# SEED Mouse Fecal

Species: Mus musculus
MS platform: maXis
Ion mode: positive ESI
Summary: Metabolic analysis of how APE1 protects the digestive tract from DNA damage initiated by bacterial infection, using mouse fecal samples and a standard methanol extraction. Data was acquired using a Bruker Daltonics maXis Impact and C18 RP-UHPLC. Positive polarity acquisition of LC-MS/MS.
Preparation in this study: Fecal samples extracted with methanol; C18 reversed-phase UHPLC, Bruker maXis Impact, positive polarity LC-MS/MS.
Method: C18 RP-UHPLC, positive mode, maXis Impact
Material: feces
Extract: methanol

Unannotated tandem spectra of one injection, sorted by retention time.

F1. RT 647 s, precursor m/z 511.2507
(121.0615,21)
(123.0410,100)
(137.0567,51)
(165.0878,21)
(181.0827,58)
(193.0836,47)
(195.0995,28)
(197.0778,39)
(209.0779,46)
(211.0931,24)
(221.1148,29)
(223.0931,27)
(237.1096,43)
(251.1269,22)
(255.1206,26)
(256.2666,22)
(265.1067,23)
(267.1214,42)
(283.2614,29)
(309.1667,21)
(323.1472,24)
(509.2573,28)

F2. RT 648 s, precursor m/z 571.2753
(123.0422,100)
(137.0564,54)
(179.0676,21)
(181.0834,62)
(183.0618,27)
(193.0830,35)
(195.1001,36)
(197.0804,41)
(209.0770,44)
(221.1149,23)
(223.0944,29)
(235.1302,25)
(237.1090,36)
(239.1218,19)
(253.1035,32)
(255.1186,48)
(267.1213,36)
(295.1498,29)
(311.1456,23)
(313.1607,19)
(329.1578,46)
(569.2902,20)

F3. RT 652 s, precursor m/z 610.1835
(73.0470,10)
(147.0651,12)
(149.0449,16)
(167.0552,10)
(221.0843,29)
(222.0844,6)
(239.0950,32)
(240.0958,6)
(266.9989,21)
(281.0506,21)
(285.0098,32)
(286.0102,7)
(299.0612,30)
(300.0620,8)
(301.0605,6)
(344.9777,6)
(355.0694,100)
(356.0703,35)
(357.0679,21)
(400.9855,13)
(415.0357,11)
(418.9956,10)

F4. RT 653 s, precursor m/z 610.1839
(73.0469,10)
(123.0422,14)
(137.0573,7)
(147.0663,12)
(149.0451,17)
(167.0554,10)
(181.0809,7)
(221.0846,32)
(239.0943,32)
(266.9991,20)
(281.0509,27)
(282.0532,8)
(285.0106,36)
(286.0129,9)
(299.0622,32)
(300.0613,8)
(355.0703,100)
(356.0710,31)
(357.0686,21)
(400.9854,12)
(415.0358,8)
(418.9964,9)

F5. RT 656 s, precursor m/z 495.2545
(123.0412,100)
(137.0574,27)
(179.0676,25)
(181.0831,51)
(183.0613,24)
(193.0826,51)
(195.0984,21)
(197.0790,37)
(209.0778,38)
(223.0922,26)
(235.1299,33)
(237.1076,45)
(251.0886,26)
(251.1257,39)
(255.1198,21)
(291.1578,22)
(293.1339,22)
(307.1523,21)
(309.1669,21)
(493.2295,26)
(493.3126,34)
(495.2550,26)

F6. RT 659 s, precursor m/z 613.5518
(123.0414,13)
(137.0551,6)
(179.0680,4)
(181.0833,11)
(195.0991,9)
(197.0774,7)
(209.0786,6)
(223.0925,4)
(237.1085,6)
(251.1262,4)
(253.1033,4)
(255.1189,7)
(267.1205,5)
(281.1351,4)
(311.1459,6)
(313.1613,5)
(325.1650,4)
(329.1578,8)
(369.1876,4)
(611.3057,4)
(611.5344,5)
(613.5526,100)

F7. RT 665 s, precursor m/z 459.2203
(121.0623,18)
(123.0404,100)
(137.0571,34)
(138.0666,16)
(139.0739,14)
(177.0887,18)
(181.0828,38)
(183.0623,37)
(193.0837,27)
(195.0993,33)
(197.0781,70)
(211.0943,22)
(221.1154,13)
(237.1084,35)
(251.1254,15)
(253.1044,14)
(253.1384,13)
(255.1203,62)
(269.1370,36)
(329.1585,23)
(457.2434,14)
(457.3451,26)

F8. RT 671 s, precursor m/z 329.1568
(97.0647,20)
(111.0833,11)
(121.0615,9)
(123.0409,47)
(125.0203,11)
(137.0570,24)
(138.0636,13)
(139.0728,9)
(165.0495,11)
(167.0324,8)
(179.0671,12)
(181.0819,34)
(183.0629,73)
(195.0988,11)
(197.0776,48)
(197.1142,10)
(223.0919,9)
(237.1095,9)
(255.1198,100)
(327.1459,8)
(327.1792,10)
(329.1558,53)

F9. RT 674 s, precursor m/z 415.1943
(121.0613,13)
(123.0420,100)
(123.0792,22)
(137.0568,21)
(179.0667,17)
(181.0818,30)
(183.0642,14)
(191.0663,11)
(193.0862,22)
(197.0784,37)
(209.0782,86)
(210.0831,12)
(221.1139,12)
(223.0931,29)
(237.1059,15)
(253.1035,17)
(255.1214,45)
(267.1222,17)
(329.1569,23)
(413.2686,12)
(413.3240,14)
(415.1916,19)

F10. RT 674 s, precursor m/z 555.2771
(123.0414,100)
(137.0567,50)
(163.0735,28)
(165.0506,22)
(179.0651,26)
(181.0829,68)
(193.0827,34)
(195.1002,39)
(197.0788,42)
(209.0777,28)
(221.1132,24)
(235.1298,36)
(237.1102,55)
(251.1241,46)
(253.1054,25)
(255.1189,40)
(267.1205,25)
(293.1334,26)
(295.1510,49)
(309.1655,29)
(311.1466,38)
(552.6335,33)

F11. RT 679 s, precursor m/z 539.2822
(121.0625,20)
(123.0412,100)
(137.0567,41)
(177.0884,20)
(179.0684,21)
(179.1066,24)
(181.0833,48)
(193.0833,35)
(195.0976,41)
(197.0780,29)
(209.0773,33)
(221.1138,22)
(223.0934,32)
(235.1325,31)
(237.1106,33)
(251.1255,23)
(281.1351,21)
(295.1524,40)
(309.1667,20)
(537.2578,25)
(537.3354,19)
(539.2872,25)

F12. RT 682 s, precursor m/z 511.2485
(121.0618,30)
(123.0408,100)
(137.0567,57)
(179.0677,33)
(179.1044,31)
(181.0817,45)
(193.0836,51)
(197.0787,32)
(209.0787,83)
(221.1147,33)
(223.0955,37)
(235.1324,24)
(237.1097,49)
(249.1092,31)
(251.1250,26)
(256.2619,28)
(267.1200,44)
(279.1188,24)
(295.1522,24)
(509.2576,40)
(509.3119,28)
(511.2498,36)

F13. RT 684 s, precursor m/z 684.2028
(123.0413,99)
(137.0565,80)
(179.1030,42)
(181.0825,65)
(193.0839,39)
(195.1006,52)
(197.0785,80)
(209.0785,58)
(221.0843,50)
(221.1159,43)
(225.0431,56)
(237.1105,64)
(239.0939,52)
(253.1026,40)
(255.1194,67)
(325.1620,42)
(329.1571,100)
(341.0175,61)
(355.0694,97)
(359.0301,78)
(381.1853,46)
(429.0886,91)

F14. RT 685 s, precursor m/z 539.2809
(123.0415,100)
(137.0564,57)
(177.0871,34)
(179.0681,25)
(179.1042,23)
(181.0830,79)
(193.0835,43)
(197.0775,24)
(209.0785,38)
(223.0933,28)
(235.1297,37)
(237.1077,53)
(251.1258,24)
(255.1214,27)
(267.1206,27)
(277.1416,23)
(293.1711,24)
(295.1508,34)
(309.1688,22)
(537.2560,31)
(537.2984,23)
(539.2780,34)

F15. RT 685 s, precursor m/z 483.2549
(121.0629,37)
(123.0417,100)
(137.0573,44)
(165.0523,25)
(179.0673,31)
(179.1049,30)
(181.0844,83)
(193.0830,35)
(195.0989,30)
(209.0778,48)
(221.1144,25)
(223.0946,34)
(235.1298,29)
(237.1086,57)
(251.1224,29)
(255.1187,36)
(293.1334,25)
(293.1715,24)
(295.1517,33)
(481.2399,30)
(481.2763,28)
(483.2555,37)

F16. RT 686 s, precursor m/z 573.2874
(123.0408,100)
(137.0572,68)
(181.0833,55)
(183.0632,31)
(193.0837,23)
(195.0983,48)
(197.0785,52)
(209.0786,29)
(211.0932,31)
(235.1319,24)
(237.1097,26)
(251.1263,33)
(255.1210,56)
(283.1134,22)
(295.1543,21)
(311.1468,23)
(313.1608,30)
(329.1574,79)
(571.3005,27)
(571.4155,30)
(571.4789,42)
(573.2815,27)

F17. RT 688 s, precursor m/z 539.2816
(123.0412,48)
(137.0569,20)
(177.0876,12)
(179.0684,15)
(179.1016,15)
(181.0839,23)
(193.0837,22)
(195.0988,21)
(197.0777,17)
(209.0783,23)
(223.0922,13)
(235.1283,15)
(237.1088,28)
(251.1252,23)
(253.1046,12)
(255.1181,13)
(282.2794,100)
(283.2828,18)
(295.1508,23)
(299.3057,16)
(537.2678,13)
(537.3333,16)

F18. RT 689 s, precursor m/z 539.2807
(123.0410,37)
(137.0554,11)
(179.1035,9)
(181.0839,21)
(193.0842,13)
(195.0980,11)
(197.0777,9)
(209.0798,14)
(221.1134,8)
(223.0941,10)
(235.1288,10)
(237.1087,15)
(251.1247,9)
(267.1176,9)
(281.2957,16)
(282.2792,100)
(283.1136,8)
(283.2838,25)
(295.1519,11)
(299.3047,25)
(537.3055,9)
(537.3309,9)

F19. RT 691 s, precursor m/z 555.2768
(123.0421,100)
(137.0568,68)
(179.0676,32)
(181.0823,90)
(183.0647,33)
(193.0808,39)
(195.0994,49)
(197.0774,61)
(209.0788,52)
(223.0936,50)
(235.1306,38)
(237.1102,51)
(239.0885,30)
(251.1248,54)
(255.1211,34)
(267.1214,31)
(295.1510,42)
(311.1461,51)
(552.6381,37)
(553.2637,31)
(553.3010,38)
(555.2789,40)

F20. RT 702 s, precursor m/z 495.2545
(123.0413,100)
(137.0567,31)
(177.0873,23)
(179.0691,39)
(181.0809,40)
(193.0836,65)
(195.0994,27)
(197.0776,47)
(209.0768,46)
(211.0922,23)
(223.0919,33)
(237.1083,39)
(251.0864,26)
(251.1251,45)
(255.1201,21)
(265.1037,22)
(267.1183,19)
(307.1503,25)
(493.2313,37)
(493.2756,20)
(493.3076,27)
(495.2608,26)

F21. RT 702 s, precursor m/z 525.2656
(123.0411,37)
(137.0565,14)
(179.0652,14)
(181.0825,23)
(193.0822,14)
(195.0988,19)
(197.0777,12)
(209.0786,29)
(221.1146,11)
(223.0919,21)
(237.1104,18)
(251.0884,11)
(253.1042,12)
(255.1180,11)
(267.1198,21)
(279.1172,13)
(281.1362,11)
(293.1749,12)
(295.1501,11)
(522.5971,100)
(523.2863,11)
(523.6009,48)

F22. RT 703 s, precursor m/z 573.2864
(123.0414,100)
(137.0559,69)
(181.0823,88)
(183.0619,35)
(193.0832,27)
(195.0988,53)
(197.0774,64)
(209.0783,29)
(211.0955,25)
(237.1096,33)
(255.1211,72)
(267.1166,29)
(269.1317,27)
(295.1507,40)
(313.1607,32)
(325.1609,29)
(329.1560,84)
(571.3090,27)
(571.4251,30)
(571.4584,36)
(571.5048,52)
(573.2833,30)

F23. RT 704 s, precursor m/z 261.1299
(164.1036,5)
(259.1195,4)
(261.1306,100)

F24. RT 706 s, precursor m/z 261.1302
(91.0544,4)
(95.0868,4)
(109.1017,4)
(123.0804,6)
(123.1162,4)
(161.0943,4)
(189.0929,4)
(191.0287,3)
(259.1196,7)
(259.2310,4)
(261.1302,100)

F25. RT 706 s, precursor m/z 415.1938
(123.0414,100)
(137.0559,20)
(138.0654,11)
(163.0722,11)
(177.0893,11)
(179.0675,16)
(181.0826,28)
(183.0652,17)
(193.0824,16)
(195.0990,18)
(197.0780,49)
(209.0785,66)
(210.0876,10)
(211.0903,15)
(223.0937,50)
(237.1074,11)
(251.0882,11)
(255.1230,47)
(265.1098,11)
(267.1217,28)
(283.1119,10)
(415.1922,19)

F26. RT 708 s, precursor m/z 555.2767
(121.0625,29)
(123.0408,100)
(137.0577,55)
(179.0677,28)
(179.1027,27)
(181.0831,78)
(193.0832,53)
(195.0985,47)
(197.0771,62)
(209.0777,54)
(211.0921,26)
(223.0931,43)
(237.1098,60)
(251.1247,60)
(253.1405,36)
(255.1200,36)
(267.1206,37)
(295.1517,52)
(309.1672,27)
(311.1432,39)
(313.1618,32)
(553.2706,37)

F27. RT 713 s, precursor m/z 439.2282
(123.0414,100)
(137.0566,33)
(177.0878,45)
(179.0661,31)
(179.1027,42)
(181.0845,48)
(193.0829,75)
(195.0983,28)
(197.0787,33)
(209.0782,65)
(223.0942,42)
(235.1309,27)
(237.1116,42)
(251.1234,55)
(253.1062,28)
(255.1206,33)
(267.1204,29)
(295.1513,34)
(307.1501,32)
(311.1467,28)
(437.2076,40)
(439.2250,45)

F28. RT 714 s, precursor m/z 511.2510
(123.0413,100)
(137.0574,38)
(163.0728,25)
(179.0664,23)
(181.0831,67)
(183.0611,27)
(195.0993,40)
(197.0780,30)
(207.0977,24)
(209.0799,59)
(211.0934,24)
(223.0934,32)
(237.1085,36)
(253.1053,28)
(255.1201,38)
(256.2608,28)
(265.1054,25)
(267.1208,60)
(277.1411,27)
(283.2652,26)
(509.2361,34)
(511.2502,34)

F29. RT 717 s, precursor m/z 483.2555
(123.0415,100)
(137.0572,42)
(163.0730,35)
(177.0884,36)
(179.0677,39)
(181.0834,92)
(193.0837,54)
(195.0994,51)
(197.0789,37)
(209.0779,53)
(221.1144,34)
(223.0938,70)
(235.1291,39)
(237.1095,79)
(251.1249,26)
(255.1180,40)
(267.1188,32)
(277.1385,30)
(295.1492,26)
(351.1773,26)
(481.2414,39)
(483.2530,38)

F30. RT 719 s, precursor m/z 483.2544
(121.0616,25)
(123.0419,100)
(137.0567,36)
(179.0665,40)
(179.1035,27)
(181.0831,50)
(183.0635,24)
(193.0850,37)
(195.1007,38)
(197.0773,35)
(209.0783,42)
(221.1153,36)
(223.0930,34)
(235.1290,50)
(237.1084,50)
(255.1207,34)
(277.1378,24)
(293.1344,22)
(295.1504,32)
(351.1765,24)
(481.2422,30)
(483.2507,27)

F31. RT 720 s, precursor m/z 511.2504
(121.0612,22)
(123.0413,100)
(137.0570,48)
(179.0670,33)
(181.0827,46)
(193.0814,38)
(195.0999,31)
(197.0772,32)
(209.0783,43)
(221.1120,20)
(223.0931,45)
(237.1091,41)
(251.1268,34)
(255.1203,21)
(265.1417,19)
(267.1187,38)
(283.2622,21)
(293.1353,32)
(307.1512,21)
(325.1652,22)
(509.2614,29)
(511.2486,25)

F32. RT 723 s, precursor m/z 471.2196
(121.0628,16)
(123.0414,100)
(137.0574,36)
(179.0685,22)
(181.0838,62)
(183.0613,31)
(193.0821,38)
(195.0999,32)
(197.0784,60)
(207.1002,22)
(209.0769,77)
(221.1138,30)
(223.0928,38)
(237.1068,17)
(251.0854,19)
(251.1242,17)
(255.1194,42)
(267.1199,38)
(283.1155,20)
(341.1540,16)
(469.2412,20)
(471.2250,22)

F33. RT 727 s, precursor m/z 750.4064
(123.0413,6)
(137.0573,4)
(179.0665,2)
(181.0826,4)
(195.1005,3)
(197.0777,5)
(209.0772,2)
(211.0939,2)
(223.0946,2)
(237.1093,2)
(255.1214,3)
(329.1559,4)
(385.1788,2)
(387.1994,3)
(403.1929,3)
(443.2284,2)
(693.3478,2)
(709.3792,100)
(710.3848,50)
(711.3804,60)
(712.3834,19)
(713.3854,4)

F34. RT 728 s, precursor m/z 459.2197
(123.0409,100)
(137.0569,75)
(138.0661,23)
(163.0733,20)
(165.0518,22)
(179.0669,26)
(181.0823,70)
(183.0630,49)
(193.0831,29)
(195.0992,33)
(197.0778,52)
(209.0762,41)
(211.0941,25)
(223.0929,22)
(237.1104,31)
(251.1283,24)
(253.1049,28)
(255.1196,59)
(269.1348,30)
(329.1570,28)
(457.2437,23)
(459.2155,22)

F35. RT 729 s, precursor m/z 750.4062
(123.0413,6)
(137.0578,4)
(181.0833,3)
(195.0983,3)
(197.0787,6)
(209.0799,3)
(223.0926,2)
(253.1040,2)
(255.1214,4)
(313.1587,2)
(329.1556,3)
(369.1839,3)
(385.1850,3)
(387.2004,3)
(403.1917,2)
(415.1967,3)
(693.3533,2)
(709.3801,100)
(710.3835,49)
(711.3790,55)
(712.3826,21)
(713.3889,3)

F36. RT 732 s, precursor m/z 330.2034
(83.0599,13)
(84.0436,5)
(107.0605,7)
(119.0900,6)
(123.0410,9)
(124.0871,100)
(125.0860,13)
(137.0576,7)
(148.0872,34)
(149.0926,7)
(165.1133,96)
(166.0970,21)
(183.0622,11)
(190.0958,12)
(197.0787,12)
(207.1232,46)
(208.1256,6)
(218.8705,13)
(230.1389,12)
(231.1294,9)
(236.8780,7)
(258.8567,7)
